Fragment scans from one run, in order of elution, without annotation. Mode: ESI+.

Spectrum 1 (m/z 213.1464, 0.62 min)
80.9482:5 82.9452:6 88.0759:10 96.9220:100 213.1460:45

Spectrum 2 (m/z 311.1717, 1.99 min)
122.0714:42 123.0792:26 136.0761:8 153.1024:6 263.1508:7 293.1165:6 293.1613:100 311.1676:80

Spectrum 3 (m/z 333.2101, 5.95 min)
81.0701:10 83.0858:8 95.0856:11 97.1014:7 105.0701:6 107.0857:6 109.1013:8 119.0856:9 165.0910:6 189.1641:7 269.1536:6 287.1643:7 315.1601:9 333.2126:100

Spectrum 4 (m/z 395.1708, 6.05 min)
99.0442:53 102.0550:85 171.1172:42 173.0963:44 243.1386:39 271.1331:49 285.1488:45 289.1437:39 299.1281:39 313.1440:54 331.1539:72 359.1487:62 377.1599:78 395.1659:100

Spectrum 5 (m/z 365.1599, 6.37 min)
145.1012:9 171.1171:10 255.1381:10 259.1310:9 273.1465:10 287.1255:9 301.1408:16 301.1772:12 319.1519:12 329.1355:9 329.1735:11 347.1458:16 347.1833:15 365.1646:100

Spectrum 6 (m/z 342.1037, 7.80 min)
268.9784:10 284.0259:16 285.0100:36 308.0622:8 324.0937:100 342.1042:7

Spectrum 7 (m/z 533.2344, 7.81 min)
192.1386:5 268.9779:4 284.0262:7 285.0101:24 308.0624:5 324.0937:100 342.1042:34

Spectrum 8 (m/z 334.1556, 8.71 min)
122.0602:8 166.0500:61 215.1434:6 217.1592:5 241.0973:28 243.1380:6 259.1080:100 299.1605:8 316.2636:7 317.1753:21 334.1592:6

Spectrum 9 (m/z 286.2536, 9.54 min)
86.0602:6 100.0758:15 268.2637:100 286.2531:45

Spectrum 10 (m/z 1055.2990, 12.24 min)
91.0574:73 149.0449:25 167.0554:55 225.0430:46 239.0950:74 240.0958:21 285.0099:32 299.0619:100 300.0623:34 344.9770:15 355.0701:67 356.0711:36 359.0288:48 360.0319:17

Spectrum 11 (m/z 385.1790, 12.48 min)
118.9126:3 324.3265:38 333.3752:4 367.3182:6 385.1786:100

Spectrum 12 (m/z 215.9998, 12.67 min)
87.9772:100 173.9889:60

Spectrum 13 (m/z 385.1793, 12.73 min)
133.1469:1 219.1633:2 308.2116:2 324.3257:15 347.9706:1 367.3209:2 385.1790:100

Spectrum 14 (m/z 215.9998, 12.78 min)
87.9772:100 173.9890:49

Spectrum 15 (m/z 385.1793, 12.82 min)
88.9972:1 144.0298:1 324.3267:18 385.1791:100

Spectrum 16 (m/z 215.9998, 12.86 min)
87.9772:100 173.9889:55

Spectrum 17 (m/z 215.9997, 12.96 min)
87.9772:100 173.9888:61

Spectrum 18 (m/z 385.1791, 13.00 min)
254.2673:3 259.2166:3 324.3269:17 385.1788:100

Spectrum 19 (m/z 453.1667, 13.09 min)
90.9768:11 371.1632:15 385.1790:100

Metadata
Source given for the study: environmental samples
Mass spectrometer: Q Exactive
Preparation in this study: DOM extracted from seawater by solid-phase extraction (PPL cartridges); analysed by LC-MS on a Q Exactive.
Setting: coral reef
Material: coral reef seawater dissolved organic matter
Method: Q Exactive LC-MS
Extract: solid-phase extraction (PPL)
Study: DOM - Curacao Coral Reef
MassIVE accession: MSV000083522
